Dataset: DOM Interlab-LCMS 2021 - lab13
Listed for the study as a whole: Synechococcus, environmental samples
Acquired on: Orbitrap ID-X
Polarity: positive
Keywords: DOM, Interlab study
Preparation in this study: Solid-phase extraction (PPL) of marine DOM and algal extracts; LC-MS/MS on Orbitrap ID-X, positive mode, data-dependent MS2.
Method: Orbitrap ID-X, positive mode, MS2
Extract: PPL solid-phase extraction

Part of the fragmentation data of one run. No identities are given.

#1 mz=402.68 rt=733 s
<peaks>
pic 402.66 / 17
pic 353.58 / 24
pic 335.55 / 62
pic 321.52 / 20
pic 304.50 / 22
pic 303.50 / 100
pic 293.50 / 31
pic 261.44 / 24
pic 235.44 / 20
pic 217.41 / 17
pic 133.23 / 16
pic 109.21 / 21
pic 95.18 / 27
pic 81.15 / 18
</peaks>

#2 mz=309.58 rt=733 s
<peaks>
pic 309.55 / 38
pic 277.49 / 48
pic 273.53 / 37
pic 250.46 / 100
pic 123.24 / 59
pic 121.22 / 40
pic 111.23 / 51
pic 109.21 / 71
pic 97.20 / 69
pic 95.18 / 83
pic 83.17 / 95
pic 81.15 / 82
pic 71.16 / 45
pic 69.14 / 98
</peaks>

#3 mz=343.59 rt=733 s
<peaks>
pic 311.47 / 63
pic 295.52 / 31
pic 265.48 / 90
pic 241.36 / 57
pic 233.42 / 75
pic 215.39 / 81
pic 135.25 / 38
pic 129.18 / 52
pic 123.24 / 37
pic 121.22 / 40
pic 109.21 / 62
pic 95.18 / 100
pic 81.15 / 99
pic 67.12 / 34
</peaks>

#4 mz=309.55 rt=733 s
<peaks>
pic 309.55 / 43
pic 277.49 / 100
pic 277.45 / 43
pic 250.46 / 75
pic 173.54 / 56
pic 123.24 / 45
pic 121.22 / 42
pic 109.21 / 66
pic 97.20 / 65
pic 95.18 / 77
pic 83.17 / 85
pic 81.15 / 80
pic 69.14 / 72
pic 59.11 / 47
</peaks>

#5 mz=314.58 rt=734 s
<peaks>
pic 314.58 / 52
pic 283.45 / 15
pic 282.52 / 100
pic 264.47 / 31
pic 254.50 / 30
pic 150.18 / 20
pic 149.21 / 16
pic 149.17 / 25
pic 130.29 / 77
pic 125.22 / 15
pic 107.19 / 16
pic 95.18 / 27
pic 92.15 / 31
pic 91.14 / 55
</peaks>

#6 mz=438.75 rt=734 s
<peaks>
pic 438.76 / 35
pic 420.73 / 16
pic 393.71 / 22
pic 392.71 / 100
pic 389.62 / 9
pic 378.68 / 20
pic 309.57 / 11
pic 308.56 / 59
pic 294.53 / 13
pic 248.48 / 26
pic 239.39 / 32
pic 198.35 / 32
pic 133.22 / 15
pic 89.15 / 16
</peaks>

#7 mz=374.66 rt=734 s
<peaks>
pic 346.55 / 11
pic 345.55 / 10
pic 243.40 / 100
pic 236.41 / 9
pic 173.54 / 16
pic 121.22 / 15
pic 119.20 / 13
pic 109.21 / 15
pic 107.19 / 9
pic 95.18 / 18
pic 93.16 / 9
pic 89.15 / 9
pic 81.15 / 11
pic 69.14 / 13
</peaks>

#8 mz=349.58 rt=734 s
<peaks>
pic 349.62 / 27
pic 349.58 / 100
pic 317.53 / 47
pic 289.50 / 21
pic 289.47 / 18
pic 275.47 / 28
pic 147.26 / 19
pic 121.22 / 21
pic 115.15 / 21
pic 109.21 / 20
pic 107.19 / 24
pic 89.15 / 25
pic 81.15 / 20
pic 69.14 / 18
</peaks>

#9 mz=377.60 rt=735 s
<peaks>
pic 377.64 / 10
pic 377.60 / 32
pic 243.40 / 100
pic 236.41 / 8
pic 139.25 / 11
pic 139.15 / 7
pic 137.23 / 7
pic 121.22 / 12
pic 109.21 / 10
pic 95.18 / 12
pic 93.16 / 7
pic 83.17 / 9
pic 81.15 / 11
pic 69.14 / 10
</peaks>

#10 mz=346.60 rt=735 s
<peaks>
pic 297.50 / 22
pic 284.48 / 12
pic 283.47 / 100
pic 265.44 / 23
pic 247.41 / 4
pic 237.42 / 14
pic 209.40 / 20
pic 111.15 / 11
pic 109.21 / 4
pic 95.18 / 6
</peaks>

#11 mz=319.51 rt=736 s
<peaks>
pic 319.64 / 20
pic 319.54 / 14
pic 319.51 / 28
pic 287.45 / 72
pic 279.37 / 68
pic 278.49 / 10
pic 259.43 / 10
pic 231.37 / 100
pic 189.28 / 8
pic 175.25 / 9
pic 173.54 / 9
pic 161.22 / 23
pic 109.21 / 10
pic 81.15 / 9
</peaks>

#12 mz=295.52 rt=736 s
<peaks>
pic 283.47 / 54
pic 265.44 / 100
pic 247.41 / 45
pic 237.42 / 39
pic 209.40 / 56
pic 135.25 / 24
pic 121.22 / 24
pic 111.15 / 50
pic 109.21 / 28
pic 107.19 / 27
pic 95.18 / 48
pic 93.16 / 25
pic 81.15 / 32
pic 67.12 / 24
</peaks>

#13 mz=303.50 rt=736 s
<peaks>
pic 303.50 / 40
pic 271.44 / 100
pic 243.42 / 31
pic 173.54 / 31
pic 173.27 / 23
pic 161.26 / 15
pic 159.24 / 39
pic 147.23 / 34
pic 145.24 / 15
pic 145.21 / 17
pic 143.23 / 13
pic 131.22 / 21
pic 119.20 / 16
pic 105.17 / 14
</peaks>

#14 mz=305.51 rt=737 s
<peaks>
pic 305.51 / 6
pic 274.46 / 7
pic 273.46 / 100
pic 255.43 / 6
pic 245.43 / 16
pic 161.26 / 31
pic 157.26 / 5
pic 147.23 / 5
pic 145.25 / 8
pic 133.23 / 8
pic 119.20 / 8
pic 107.19 / 6
pic 105.17 / 5
pic 95.18 / 5
</peaks>

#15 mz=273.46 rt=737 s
<peaks>
pic 273.46 / 100
pic 245.43 / 30
pic 161.26 / 67
pic 157.26 / 11
pic 147.23 / 13
pic 145.24 / 19
pic 133.23 / 29
pic 131.22 / 12
pic 119.20 / 18
pic 107.19 / 12
pic 105.17 / 18
pic 95.18 / 11
pic 93.16 / 12
pic 91.14 / 12
</peaks>

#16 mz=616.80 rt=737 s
<peaks>
pic 600.76 / 4
pic 599.75 / 9
pic 350.47 / 5
pic 349.47 / 23
pic 292.37 / 16
pic 291.37 / 100
pic 263.31 / 9
pic 252.30 / 7
pic 251.30 / 60
</peaks>

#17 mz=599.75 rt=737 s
<peaks>
pic 349.47 / 16
pic 292.37 / 16
pic 291.37 / 100
pic 263.31 / 10
pic 252.30 / 10
pic 251.30 / 73
</peaks>

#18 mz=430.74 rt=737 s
<peaks>
pic 381.64 / 55
pic 363.61 / 59
pic 350.59 / 16
pic 349.58 / 100
pic 345.58 / 14
pic 332.56 / 15
pic 331.56 / 88
pic 313.53 / 16
pic 303.53 / 56
pic 173.54 / 19
pic 121.22 / 15
pic 109.21 / 16
pic 95.18 / 18
pic 81.15 / 17
</peaks>

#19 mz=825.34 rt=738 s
<peaks>
pic 565.03 / 81
pic 564.03 / 100
pic 326.56 / 8
pic 325.56 / 31
pic 314.59 / 15
pic 313.58 / 49
pic 251.45 / 14
pic 223.43 / 15
pic 173.54 / 5
pic 155.26 / 27
pic 141.27 / 9
pic 125.22 / 5
pic 109.21 / 7
pic 95.18 / 5
</peaks>

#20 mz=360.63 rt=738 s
<peaks>
pic 311.53 / 36
pic 297.50 / 23
pic 279.47 / 24
pic 266.48 / 15
pic 265.48 / 100
pic 261.44 / 22
pic 251.45 / 15
pic 233.42 / 35
pic 215.39 / 38
pic 135.25 / 18
pic 109.21 / 19
pic 95.18 / 37
pic 81.15 / 26
pic 67.12 / 17
</peaks>

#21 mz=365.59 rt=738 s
<peaks>
pic 365.63 / 15
pic 365.59 / 100
pic 365.57 / 3
pic 333.57 / 4
pic 333.54 / 4
pic 305.51 / 4
pic 173.54 / 8
pic 133.23 / 4
pic 121.22 / 3
pic 109.21 / 5
pic 107.19 / 3
pic 95.18 / 5
pic 81.15 / 5
pic 69.14 / 3
</peaks>

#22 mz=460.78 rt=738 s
<peaks>
pic 460.87 / 6
pic 460.84 / 7
pic 460.80 / 32
pic 460.76 / 100
pic 460.73 / 6
pic 429.65 / 7
pic 309.55 / 9
pic 277.49 / 9
pic 163.27 / 6
pic 133.23 / 7
pic 121.22 / 6
pic 109.21 / 8
pic 107.19 / 6
pic 81.15 / 8
</peaks>

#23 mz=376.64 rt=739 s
<peaks>
pic 307.53 / 51
pic 293.50 / 71
pic 275.47 / 100
pic 243.40 / 31
pic 205.34 / 44
pic 204.33 / 52
pic 203.33 / 83
pic 189.30 / 54
pic 125.22 / 71
pic 117.17 / 28
pic 107.19 / 31
pic 97.20 / 50
pic 95.18 / 34
pic 93.16 / 26
</peaks>

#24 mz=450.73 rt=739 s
<peaks>
pic 450.74 / 68
pic 450.70 / 23
pic 433.69 / 30
pic 401.63 / 50
pic 383.60 / 22
pic 369.57 / 24
pic 369.55 / 24
pic 315.51 / 20
pic 303.48 / 56
pic 215.34 / 100
pic 121.22 / 21
pic 119.20 / 20
pic 109.21 / 27
pic 95.18 / 32
</peaks>

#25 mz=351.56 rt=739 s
<peaks>
pic 321.52 / 9
pic 320.51 / 100
pic 288.45 / 63
pic 260.43 / 23
pic 205.33 / 15
pic 178.27 / 12
pic 177.27 / 10
pic 164.24 / 7
pic 163.24 / 8
pic 110.18 / 11
pic 109.17 / 20
pic 95.18 / 6
pic 82.15 / 7
pic 81.15 / 16
</peaks>

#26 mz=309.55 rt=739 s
<peaks>
pic 309.55 / 50
pic 277.49 / 100
pic 277.45 / 27
pic 250.46 / 35
pic 193.31 / 50
pic 165.29 / 22
pic 109.21 / 28
pic 107.19 / 18
pic 95.18 / 22
pic 93.16 / 19
pic 81.15 / 24
pic 69.14 / 20
pic 67.12 / 24
pic 59.11 / 22
</peaks>

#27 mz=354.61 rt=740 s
<peaks>
pic 354.56 / 37
pic 337.57 / 38
pic 319.54 / 100
pic 305.51 / 27
pic 301.51 / 28
pic 277.49 / 25
pic 163.24 / 36
pic 161.26 / 53
pic 135.21 / 32
pic 121.22 / 28
pic 107.19 / 28
pic 95.18 / 21
pic 81.15 / 21
pic 71.16 / 34
</peaks>

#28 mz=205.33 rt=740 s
<peaks>
pic 205.36 / 14
pic 205.33 / 100
pic 191.32 / 7
pic 177.30 / 9
pic 173.54 / 23
pic 149.17 / 30
pic 145.24 / 12
pic 121.22 / 7
pic 121.15 / 26
pic 114.08 / 23
pic 103.17 / 6
pic 87.28 / 6
pic 57.13 / 11
pic 52.06 / 8
</peaks>

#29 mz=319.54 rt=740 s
<peaks>
pic 319.54 / 13
pic 319.51 / 54
pic 288.45 / 18
pic 287.45 / 100
pic 279.37 / 68
pic 259.43 / 28
pic 231.37 / 47
pic 177.27 / 15
pic 163.24 / 26
pic 161.22 / 37
pic 109.17 / 19
pic 107.19 / 14
pic 95.18 / 14
pic 81.15 / 20
</peaks>

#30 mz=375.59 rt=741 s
<peaks>
pic 375.59 / 27
pic 359.60 / 14
pic 345.57 / 44
pic 335.55 / 20
pic 217.36 / 15
pic 203.33 / 100
pic 189.30 / 48
pic 185.30 / 24
pic 157.24 / 13
pic 125.22 / 45
pic 111.19 / 18
pic 107.19 / 16
pic 97.20 / 24
pic 83.17 / 21
</peaks>

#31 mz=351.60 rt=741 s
<peaks>
pic 351.60 / 6
pic 351.56 / 6
pic 333.57 / 6
pic 320.51 / 29
pic 319.51 / 100
pic 288.45 / 18
pic 287.45 / 87
pic 259.43 / 26
pic 177.27 / 16
pic 163.24 / 20
pic 123.20 / 5
pic 109.17 / 26
pic 95.18 / 9
pic 81.15 / 20
</peaks>

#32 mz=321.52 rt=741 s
<peaks>
pic 321.52 / 12
pic 290.47 / 6
pic 289.47 / 52
pic 261.44 / 17
pic 207.31 / 14
pic 206.33 / 8
pic 205.33 / 100
pic 192.30 / 6
pic 191.30 / 86
pic 179.28 / 6
pic 163.24 / 16
pic 123.17 / 6
pic 85.15 / 5
pic 71.16 / 10
</peaks>

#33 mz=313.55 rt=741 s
<peaks>
pic 281.49 / 15
pic 264.47 / 9
pic 263.46 / 100
pic 245.43 / 7
pic 235.44 / 18
pic 217.41 / 10
pic 161.29 / 5
pic 133.23 / 5
pic 121.22 / 5
pic 109.21 / 6
pic 95.18 / 8
pic 83.17 / 5
pic 81.15 / 6
pic 69.14 / 6
</peaks>

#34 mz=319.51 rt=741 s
<peaks>
pic 319.54 / 24
pic 319.51 / 50
pic 287.45 / 83
pic 279.37 / 100
pic 278.49 / 13
pic 259.43 / 28
pic 231.37 / 60
pic 219.27 / 17
pic 163.24 / 15
pic 161.22 / 30
pic 149.21 / 14
pic 109.17 / 14
pic 107.19 / 16
pic 81.15 / 15
</peaks>

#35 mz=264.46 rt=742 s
<peaks>
pic 264.46 / 96
pic 250.43 / 14
pic 222.41 / 100
pic 204.38 / 25
pic 148.26 / 4
pic 134.23 / 5
</peaks>

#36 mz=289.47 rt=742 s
<peaks>
pic 289.50 / 45
pic 289.47 / 100
pic 261.44 / 32
pic 243.42 / 18
pic 207.31 / 24
pic 205.33 / 47
pic 191.30 / 81
pic 173.55 / 18
pic 163.24 / 92
pic 119.20 / 18
pic 107.19 / 27
pic 81.15 / 18
pic 71.16 / 17
pic 67.12 / 16
</peaks>

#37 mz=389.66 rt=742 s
<peaks>
pic 389.66 / 99
pic 389.62 / 40
pic 325.60 / 39
pic 293.54 / 64
pic 277.49 / 36
pic 187.32 / 93
pic 173.29 / 58
pic 155.26 / 80
pic 109.21 / 79
pic 95.18 / 100
pic 83.17 / 46
pic 81.15 / 96
pic 71.12 / 35
pic 67.12 / 71
</peaks>

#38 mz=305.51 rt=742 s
<peaks>
pic 275.47 / 28
pic 274.46 / 100
pic 256.43 / 14
pic 246.44 / 16
pic 173.55 / 21
pic 173.54 / 22
pic 162.26 / 17
pic 161.26 / 13
pic 137.20 / 12
pic 133.23 / 14
pic 119.20 / 13
pic 109.21 / 14
pic 95.18 / 13
pic 81.15 / 13
</peaks>

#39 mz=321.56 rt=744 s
<peaks>
pic 321.52 / 14
pic 290.47 / 18
pic 289.47 / 100
pic 261.44 / 19
pic 243.42 / 12
pic 234.39 / 12
pic 233.38 / 65
pic 205.33 / 14
pic 191.30 / 62
pic 171.27 / 12
pic 163.24 / 48
pic 109.21 / 11
pic 97.16 / 21
pic 93.16 / 13
</peaks>

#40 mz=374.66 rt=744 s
<peaks>
pic 374.75 / 100
pic 325.56 / 54
pic 307.53 / 19
pic 293.50 / 24
pic 279.51 / 76
pic 275.47 / 16
pic 265.48 / 17
pic 201.35 / 16
pic 187.32 / 18
pic 173.29 / 18
pic 123.24 / 20
pic 109.21 / 70
pic 95.18 / 35
pic 81.15 / 27
</peaks>

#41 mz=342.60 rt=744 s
<peaks>
pic 342.74 / 18
pic 297.50 / 38
pic 279.47 / 57
pic 278.46 / 12
pic 261.44 / 11
pic 251.45 / 11
pic 225.37 / 13
pic 211.34 / 39
pic 209.40 / 19
pic 193.31 / 14
pic 179.28 / 42
pic 125.22 / 100
pic 95.18 / 10
pic 81.11 / 27
</peaks>

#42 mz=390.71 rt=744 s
<peaks>
pic 349.58 / 44
pic 241.42 / 53
pic 187.32 / 39
pic 173.29 / 32
pic 155.26 / 41
pic 149.28 / 31
pic 149.17 / 100
pic 135.25 / 35
pic 109.21 / 42
pic 107.19 / 32
pic 95.18 / 44
pic 93.16 / 34
pic 81.15 / 56
pic 71.12 / 42
</peaks>

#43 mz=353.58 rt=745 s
<peaks>
pic 321.52 / 42
pic 293.50 / 38
pic 290.47 / 15
pic 289.47 / 100
pic 261.44 / 48
pic 233.42 / 18
pic 193.31 / 19
pic 165.25 / 48
pic 151.26 / 24
pic 123.20 / 25
pic 109.21 / 15
pic 95.18 / 33
pic 81.15 / 17
pic 69.14 / 16
</peaks>

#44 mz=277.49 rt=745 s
<peaks>
pic 277.49 / 100
pic 277.45 / 27
pic 173.55 / 24
pic 161.29 / 21
pic 135.25 / 24
pic 133.23 / 28
pic 121.22 / 25
pic 109.21 / 22
pic 107.19 / 38
pic 95.18 / 34
pic 93.16 / 33
pic 81.15 / 42
pic 79.13 / 25
pic 67.12 / 20
</peaks>

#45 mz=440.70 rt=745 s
<peaks>
pic 391.60 / 4
pic 244.40 / 8
pic 243.40 / 75
pic 203.33 / 9
pic 164.24 / 7
pic 163.24 / 100
pic 125.22 / 10
pic 123.17 / 4
pic 109.21 / 5
pic 107.19 / 6
pic 105.14 / 19
pic 97.20 / 5
pic 95.18 / 5
pic 89.15 / 4
</peaks>

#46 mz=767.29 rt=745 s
<peaks>
pic 767.29 / 100
pic 751.25 / 30
pic 750.25 / 42
pic 292.53 / 8
pic 291.52 / 45
pic 247.45 / 33
pic 177.29 / 17
pic 173.54 / 23
pic 147.23 / 9
pic 133.22 / 58
pic 121.18 / 11
pic 89.15 / 44
pic 87.13 / 12
pic 85.19 / 9
</peaks>

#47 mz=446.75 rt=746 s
<peaks>
pic 428.74 / 45
pic 397.65 / 50
pic 365.59 / 100
pic 347.60 / 37
pic 173.54 / 30
pic 167.27 / 27
pic 159.23 / 51
pic 153.24 / 27
pic 135.25 / 32
pic 121.22 / 32
pic 120.18 / 70
pic 109.21 / 34
pic 95.18 / 33
pic 81.15 / 28
</peaks>

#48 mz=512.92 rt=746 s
<peaks>
pic 512.92 / 16
pic 512.81 / 12
pic 495.88 / 12
pic 463.73 / 10
pic 328.53 / 23
pic 327.53 / 100
pic 283.46 / 9
pic 223.35 / 21
pic 177.29 / 16
pic 133.22 / 80
pic 121.22 / 10
pic 109.21 / 12
pic 95.18 / 9
pic 89.15 / 85
</peaks>

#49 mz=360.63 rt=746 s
<peaks>
pic 360.72 / 8
pic 312.53 / 6
pic 311.53 / 32
pic 298.51 / 17
pic 297.50 / 100
pic 283.51 / 7
pic 280.48 / 9
pic 279.47 / 61
pic 261.44 / 14
pic 251.45 / 17
pic 209.40 / 23
pic 121.22 / 7
pic 95.18 / 7
pic 81.15 / 7
</peaks>

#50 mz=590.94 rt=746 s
<peaks>
pic 575.89 / 23
pic 559.89 / 21
pic 543.83 / 24
pic 511.78 / 18
pic 281.39 / 61
pic 280.38 / 100
pic 188.24 / 24
pic 173.55 / 45
pic 173.54 / 27
pic 163.27 / 18
pic 133.23 / 22
pic 109.21 / 20
pic 93.16 / 22
pic 81.15 / 25
</peaks>

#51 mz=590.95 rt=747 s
<peaks>
pic 590.94 / 100
pic 573.97 / 8
pic 558.88 / 7
pic 291.52 / 9
pic 281.39 / 7
pic 280.38 / 69
pic 248.32 / 7
pic 220.30 / 9
pic 188.24 / 10
pic 149.24 / 6
pic 136.20 / 6
pic 133.23 / 6
pic 133.22 / 10
pic 89.15 / 9
</peaks>

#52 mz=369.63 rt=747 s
<peaks>
pic 369.79 / 62
pic 369.75 / 16
pic 369.57 / 14
pic 356.57 / 17
pic 328.55 / 100
pic 324.65 / 27
pic 305.51 / 18
pic 289.47 / 15
pic 215.39 / 31
pic 173.54 / 15
pic 133.23 / 16
pic 109.21 / 14
pic 109.17 / 23
pic 81.15 / 34
</peaks>

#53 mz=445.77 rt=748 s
<peaks>
pic 445.70 / 7
pic 428.75 / 14
pic 427.74 / 63
pic 409.71 / 10
pic 365.59 / 5
pic 326.59 / 16
pic 298.57 / 8
pic 280.54 / 5
pic 177.26 / 5
pic 159.23 / 76
pic 130.18 / 8
pic 120.18 / 100
pic 102.16 / 12
</peaks>

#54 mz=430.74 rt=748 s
<peaks>
pic 430.75 / 32
pic 413.70 / 16
pic 395.67 / 18
pic 381.64 / 43
pic 363.61 / 86
pic 350.59 / 17
pic 349.58 / 97
pic 335.59 / 17
pic 331.56 / 100
pic 321.56 / 20
pic 303.53 / 41
pic 173.54 / 16
pic 109.21 / 16
pic 81.15 / 16
</peaks>

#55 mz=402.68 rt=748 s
<peaks>
pic 402.67 / 35
pic 371.61 / 34
pic 353.58 / 45
pic 335.59 / 32
pic 335.55 / 100
pic 321.52 / 33
pic 303.50 / 62
pic 275.47 / 37
pic 135.25 / 30
pic 120.17 / 35
pic 107.19 / 26
pic 95.18 / 39
pic 83.17 / 25
pic 81.15 / 28
</peaks>

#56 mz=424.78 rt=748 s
<peaks>
pic 407.74 / 6
pic 240.39 / 8
pic 239.39 / 100
pic 195.32 / 5
pic 177.29 / 7
pic 151.25 / 4
pic 133.22 / 39
pic 130.22 / 4
pic 89.15 / 43
</peaks>

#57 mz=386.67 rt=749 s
<peaks>
pic 325.60 / 31
pic 294.54 / 24
pic 293.54 / 87
pic 261.48 / 22
pic 147.26 / 27
pic 137.27 / 24
pic 123.24 / 37
pic 121.22 / 26
pic 109.21 / 56
pic 95.18 / 92
pic 83.17 / 40
pic 81.15 / 100
pic 69.14 / 26
pic 67.12 / 47
</peaks>

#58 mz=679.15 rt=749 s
<peaks>
pic 679.15 / 92
pic 663.11 / 30
pic 662.11 / 63
pic 335.59 / 13
pic 292.53 / 15
pic 291.52 / 55
pic 247.45 / 39
pic 177.29 / 27
pic 165.25 / 14
pic 133.22 / 91
pic 121.18 / 14
pic 89.15 / 100
pic 87.13 / 18
pic 85.19 / 16
</peaks>

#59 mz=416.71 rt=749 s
<peaks>
pic 385.64 / 11
pic 381.64 / 13
pic 367.61 / 18
pic 350.59 / 14
pic 349.58 / 68
pic 335.55 / 17
pic 321.56 / 8
pic 318.53 / 18
pic 317.53 / 100
pic 307.53 / 25
pic 293.50 / 8
pic 289.50 / 15
pic 275.47 / 26
pic 123.20 / 10
</peaks>

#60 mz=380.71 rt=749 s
<peaks>
pic 380.63 / 23
pic 363.67 / 4
pic 196.32 / 7
pic 195.32 / 100
pic 177.29 / 5
pic 151.25 / 6
pic 133.22 / 27
pic 89.15 / 46
pic 71.16 / 5
</peaks>

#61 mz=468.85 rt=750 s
<peaks>
pic 468.85 / 6
pic 451.81 / 10
pic 284.46 / 11
pic 283.46 / 100
pic 239.39 / 7
pic 195.32 / 5
pic 177.29 / 17
pic 133.22 / 50
pic 109.21 / 5
pic 95.18 / 5
pic 89.15 / 70
</peaks>

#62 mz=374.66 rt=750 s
<peaks>
pic 325.56 / 33
pic 293.50 / 37
pic 280.51 / 18
pic 279.51 / 100
pic 275.47 / 24
pic 265.48 / 11
pic 247.45 / 25
pic 229.42 / 18
pic 135.25 / 9
pic 123.24 / 11
pic 109.21 / 16
pic 95.18 / 19
pic 81.15 / 19
pic 67.12 / 9
</peaks>

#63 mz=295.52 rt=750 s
<peaks>
pic 295.52 / 100
pic 277.49 / 60
pic 263.46 / 18
pic 165.29 / 27
pic 151.26 / 11
pic 137.20 / 14
pic 109.21 / 12
pic 107.19 / 12
pic 95.18 / 14
pic 93.16 / 12
pic 85.19 / 15
pic 81.15 / 15
pic 69.14 / 13
pic 67.12 / 11
</peaks>

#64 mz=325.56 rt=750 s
<peaks>
pic 325.56 / 32
pic 293.50 / 100
pic 275.47 / 45
pic 247.45 / 76
pic 229.42 / 27
pic 209.36 / 20
pic 153.28 / 20
pic 125.22 / 21
pic 111.15 / 46
pic 95.18 / 16
pic 93.16 / 16
pic 81.15 / 16
pic 79.13 / 27
pic 69.14 / 17
</peaks>

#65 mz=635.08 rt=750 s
<peaks>
pic 635.08 / 100
pic 619.04 / 30
pic 618.04 / 82
pic 291.52 / 50
pic 247.45 / 34
pic 177.29 / 25
pic 173.54 / 13
pic 165.25 / 16
pic 147.23 / 11
pic 133.22 / 81
pic 121.18 / 20
pic 89.15 / 71
pic 87.13 / 13
pic 85.19 / 15
</peaks>

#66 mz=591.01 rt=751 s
<peaks>
pic 591.01 / 57
pic 590.94 / 100
pic 574.97 / 35
pic 573.97 / 69
pic 447.70 / 17
pic 291.52 / 49
pic 280.38 / 69
pic 247.45 / 30
pic 177.29 / 23
pic 165.25 / 19
pic 133.22 / 65
pic 121.18 / 12
pic 89.15 / 77
pic 85.19 / 18
</peaks>

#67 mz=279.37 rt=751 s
<peaks>
pic 279.51 / 10
pic 279.49 / 5
pic 279.37 / 100
pic 219.27 / 34
pic 201.25 / 10
pic 149.17 / 4
pic 123.24 / 6
pic 109.21 / 7
pic 107.19 / 4
pic 95.18 / 12
pic 93.16 / 3
pic 81.15 / 14
pic 69.14 / 4
pic 67.12 / 13
</peaks>

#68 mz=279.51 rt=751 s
<peaks>
pic 279.51 / 18
pic 279.49 / 9
pic 279.37 / 100
pic 220.28 / 7
pic 219.27 / 53
pic 123.24 / 10
pic 121.22 / 5
pic 109.21 / 13
pic 107.19 / 6
pic 95.18 / 18
pic 93.16 / 5
pic 81.15 / 22
pic 69.14 / 5
pic 67.12 / 21
</peaks>

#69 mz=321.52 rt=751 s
<peaks>
pic 321.56 / 21
pic 321.52 / 18
pic 289.47 / 100
pic 261.44 / 41
pic 243.42 / 26
pic 233.38 / 21
pic 219.36 / 19
pic 205.33 / 37
pic 191.30 / 21
pic 163.24 / 22
pic 151.25 / 22
pic 149.21 / 14
pic 89.15 / 13
pic 71.16 / 14
</peaks>

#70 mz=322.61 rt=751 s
<peaks>
pic 322.56 / 15
pic 291.48 / 47
pic 290.50 / 19
pic 290.47 / 10
pic 273.46 / 10
pic 263.46 / 10
pic 192.33 / 19
pic 164.27 / 11
pic 151.25 / 100
pic 133.22 / 12
pic 99.18 / 11
pic 89.15 / 63
pic 85.19 / 12
pic 71.16 / 37
</peaks>

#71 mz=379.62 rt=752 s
<peaks>
pic 379.62 / 100
pic 363.67 / 4
pic 260.46 / 3
pic 195.32 / 57
pic 177.29 / 3
pic 173.55 / 3
pic 151.25 / 4
pic 133.22 / 14
pic 95.18 / 3
pic 89.15 / 24
pic 85.19 / 2
pic 71.16 / 3
</peaks>

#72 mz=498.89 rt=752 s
<peaks>
pic 498.90 / 20
pic 498.78 / 10
pic 498.75 / 10
pic 482.86 / 29
pic 481.85 / 61
pic 327.53 / 18
pic 283.46 / 12
pic 243.47 / 10
pic 177.29 / 26
pic 173.54 / 16
pic 133.22 / 68
pic 89.15 / 100
pic 85.19 / 17
pic 71.16 / 20
</peaks>

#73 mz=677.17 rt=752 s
<peaks>
pic 677.17 / 63
pic 501.97 / 8
pic 500.96 / 15
pic 483.94 / 7
pic 482.94 / 19
pic 461.79 / 25
pic 460.78 / 88
pic 442.76 / 9
pic 326.63 / 11
pic 285.58 / 20
pic 284.58 / 100
pic 266.55 / 21
pic 109.21 / 7
pic 95.18 / 9
</peaks>

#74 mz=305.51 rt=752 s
<peaks>
pic 305.56 / 100
pic 305.51 / 15
pic 273.46 / 37
pic 203.33 / 13
pic 151.25 / 22
pic 147.23 / 11
pic 145.25 / 11
pic 131.22 / 13
pic 125.22 / 11
pic 119.20 / 15
pic 97.20 / 11
pic 89.15 / 28
pic 81.15 / 16
pic 71.16 / 16
</peaks>

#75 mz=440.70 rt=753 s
<peaks>
pic 440.72 / 61
pic 201.33 / 50
pic 173.30 / 100
pic 159.27 / 27
pic 159.22 / 54
pic 145.24 / 30
pic 133.23 / 49
pic 131.22 / 54
pic 117.19 / 45
pic 107.19 / 75
pic 105.17 / 31
pic 95.18 / 26
pic 93.13 / 24
pic 79.13 / 24
</peaks>

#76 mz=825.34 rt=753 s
<peaks>
pic 565.03 / 97
pic 564.03 / 100
pic 326.56 / 10
pic 325.56 / 32
pic 314.59 / 17
pic 313.58 / 60
pic 252.45 / 5
pic 251.45 / 18
pic 223.43 / 20
pic 173.54 / 13
pic 155.26 / 28
pic 141.27 / 7
pic 109.21 / 6
pic 95.18 / 5
</peaks>

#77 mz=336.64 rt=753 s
<peaks>
pic 319.60 / 15
pic 305.51 / 31
pic 287.49 / 10
pic 277.49 / 13
pic 220.36 / 13
pic 219.36 / 9
pic 151.25 / 100
pic 133.22 / 14
pic 109.21 / 15
pic 95.18 / 7
pic 89.15 / 61
pic 85.19 / 12
pic 71.16 / 21
pic 69.14 / 8
</peaks>

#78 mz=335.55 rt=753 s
<peaks>
pic 335.59 / 9
pic 335.55 / 27
pic 303.50 / 20
pic 247.41 / 8
pic 220.36 / 13
pic 219.36 / 100
pic 205.33 / 12
pic 179.28 / 6
pic 151.25 / 21
pic 109.21 / 10
pic 95.18 / 11
pic 89.15 / 14
pic 85.15 / 7
pic 81.15 / 9
</peaks>

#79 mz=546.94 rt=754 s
<peaks>
pic 546.94 / 51
pic 530.90 / 61
pic 529.90 / 100
pic 403.63 / 40
pic 292.52 / 16
pic 291.52 / 52
pic 247.45 / 40
pic 203.33 / 17
pic 177.29 / 24
pic 165.25 / 33
pic 133.22 / 89
pic 121.18 / 34
pic 89.15 / 89
pic 85.19 / 17
</peaks>

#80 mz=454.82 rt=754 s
<peaks>
pic 454.82 / 8
pic 438.79 / 18
pic 437.78 / 76
pic 283.46 / 35
pic 243.47 / 12
pic 239.39 / 9
pic 177.29 / 20
pic 173.54 / 8
pic 133.22 / 61
pic 109.21 / 6
pic 95.18 / 7
pic 89.15 / 100
pic 85.19 / 16
pic 71.16 / 15
</peaks>

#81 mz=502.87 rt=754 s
<peaks>
pic 502.87 / 25
pic 486.83 / 51
pic 485.83 / 100
pic 360.57 / 22
pic 359.56 / 79
pic 291.52 / 51
pic 247.45 / 32
pic 177.29 / 24
pic 165.25 / 48
pic 133.22 / 74
pic 121.18 / 45
pic 89.15 / 98
pic 85.19 / 24
pic 71.16 / 37
</peaks>

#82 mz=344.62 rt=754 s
<peaks>
pic 344.67 / 55
pic 327.58 / 7
pic 313.55 / 8
pic 309.55 / 23
pic 298.51 / 12
pic 296.52 / 12
pic 295.52 / 100
pic 277.49 / 44
pic 249.47 / 10
pic 179.32 / 12
pic 133.23 / 7
pic 127.24 / 12
pic 109.21 / 17
pic 81.15 / 9
</peaks>

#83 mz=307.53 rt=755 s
<peaks>
pic 277.49 / 100
pic 179.32 / 42
pic 151.26 / 22
pic 133.23 / 23
pic 109.21 / 28
pic 107.19 / 22
pic 95.18 / 38
pic 93.16 / 34
pic 83.17 / 22
pic 81.15 / 39
pic 71.16 / 22
pic 69.14 / 25
pic 67.12 / 24
pic 59.11 / 39
</peaks>

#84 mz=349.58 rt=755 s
<peaks>
pic 349.64 / 16
pic 349.58 / 34
pic 317.53 / 5
pic 227.43 / 5
pic 195.32 / 39
pic 177.29 / 9
pic 151.25 / 9
pic 133.22 / 39
pic 130.22 / 4
pic 107.18 / 6
pic 89.15 / 100
pic 85.19 / 20
pic 71.16 / 19
</peaks>

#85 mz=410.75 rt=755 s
<peaks>
pic 394.72 / 19
pic 393.71 / 97
pic 287.54 / 6
pic 243.47 / 9
pic 239.39 / 40
pic 195.32 / 7
pic 177.29 / 14
pic 151.25 / 6
pic 133.22 / 65
pic 130.22 / 11
pic 95.18 / 5
pic 89.15 / 100
pic 85.19 / 21
pic 71.16 / 22
</peaks>

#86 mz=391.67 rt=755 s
<peaks>
pic 328.62 / 100
pic 327.61 / 30
pic 264.50 / 51
pic 263.50 / 30
pic 257.43 / 78
pic 246.47 / 37
pic 137.23 / 24
pic 109.21 / 34
pic 97.20 / 34
pic 95.18 / 47
pic 89.15 / 28
pic 83.17 / 46
pic 81.15 / 33
pic 69.14 / 56
</peaks>

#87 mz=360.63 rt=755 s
<peaks>
pic 312.53 / 6
pic 311.53 / 30
pic 298.51 / 16
pic 297.50 / 100
pic 280.48 / 12
pic 279.47 / 72
pic 261.44 / 9
pic 251.45 / 23
pic 233.42 / 6
pic 223.43 / 21
pic 121.22 / 6
pic 111.15 / 14
pic 95.18 / 8
pic 81.15 / 7
</peaks>

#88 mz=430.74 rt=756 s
<peaks>
pic 399.67 / 22
pic 381.64 / 28
pic 363.61 / 46
pic 350.59 / 16
pic 349.58 / 100
pic 332.56 / 16
pic 331.56 / 84
pic 321.56 / 45
pic 303.53 / 25
pic 257.43 / 23
pic 243.40 / 18
pic 175.19 / 36
pic 173.54 / 20
pic 95.18 / 20
</peaks>

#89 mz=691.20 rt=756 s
<peaks>
pic 691.20 / 61
pic 500.96 / 12
pic 497.93 / 14
pic 496.93 / 23
pic 475.82 / 23
pic 474.81 / 57
pic 326.63 / 12
pic 285.58 / 23
pic 284.58 / 100
pic 266.55 / 15
pic 173.54 / 19
pic 173.22 / 11
pic 95.18 / 11
pic 89.15 / 15
</peaks>

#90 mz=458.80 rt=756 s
<peaks>
pic 411.68 / 88
pic 379.62 / 73
pic 319.54 / 43
pic 309.55 / 51
pic 277.49 / 47
pic 255.41 / 100
pic 241.38 / 72
pic 237.38 / 66
pic 227.35 / 57
pic 155.26 / 50
pic 121.22 / 45
pic 109.21 / 74
pic 95.18 / 81
pic 81.15 / 47
</peaks>

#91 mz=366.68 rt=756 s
<peaks>
pic 366.70 / 12
pic 366.60 / 8
pic 350.65 / 19
pic 349.64 / 89
pic 306.62 / 8
pic 221.37 / 7
pic 195.32 / 63
pic 177.29 / 14
pic 151.25 / 8
pic 133.22 / 46
pic 130.22 / 10
pic 89.15 / 100
pic 85.19 / 19
pic 71.16 / 23
</peaks>
